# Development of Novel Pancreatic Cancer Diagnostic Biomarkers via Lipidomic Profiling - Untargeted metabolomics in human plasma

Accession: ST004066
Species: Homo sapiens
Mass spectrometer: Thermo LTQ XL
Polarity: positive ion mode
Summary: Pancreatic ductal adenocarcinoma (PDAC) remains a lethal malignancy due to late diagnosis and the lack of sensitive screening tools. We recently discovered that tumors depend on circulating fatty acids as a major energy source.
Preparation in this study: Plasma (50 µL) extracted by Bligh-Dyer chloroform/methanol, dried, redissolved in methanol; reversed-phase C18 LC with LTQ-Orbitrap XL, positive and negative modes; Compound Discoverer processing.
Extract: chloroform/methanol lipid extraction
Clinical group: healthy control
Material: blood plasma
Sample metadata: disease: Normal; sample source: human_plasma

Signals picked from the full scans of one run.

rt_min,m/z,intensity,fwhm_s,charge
2.97,145.016,6.6e5,16,-
3.01,260.230,1.1e6,3,-
3.05,393.309,2.9e7,6,1
3.05,200.200,5.6e5,3,-
3.08,415.291,1.9e6,7,-
3.14,260.192,6.6e5,10,-
3.18,288.288,3.8e6,8,1
3.23,273.205,8.7e5,3,-
3.24,290.283,3.9e6,8,-
3.26,199.168,1.5e7,5,1
3.26,287.220,1.3e7,5,1
3.26,111.116,3.2e6,6,-
3.27,304.247,9.4e6,5,1
3.27,309.202,8.5e6,6,1
3.33,247.225,1.9e6,5,-
3.34,264.252,1.2e6,4,-
3.34,269.207,1.2e6,4,-
3.38,329.257,8.5e5,4,-
3.40,279.157,3.5e5,5,-
3.41,281.171,8.4e5,24,-
3.41,83.046,4.7e5,8,-
3.43,260.192,5.8e5,36,-
3.47,468.306,1.9e6,5,-
3.47,490.288,5.3e5,2,-
3.48,542.321,1.4e6,5,-
3.50,543.325,3.5e5,2,-
3.52,518.322,6.7e5,4,-
3.52,285.241,5.1e5,4,-
3.53,309.202,4.6e5,3,-
3.54,62.067,4.0e5,5,-
3.54,304.246,4.0e5,2,-
3.55,157.082,3.6e5,5,-
3.56,316.319,9.0e5,21,-
3.57,195.035,3.9e5,25,-
3.61,494.321,2.5e6,5,1
3.61,516.303,5.4e5,4,-
3.66,62.067,3.5e5,25,-
3.68,228.231,7.7e5,4,-
3.72,568.337,1.1e6,4,1
3.73,482.322,4.2e5,3,-
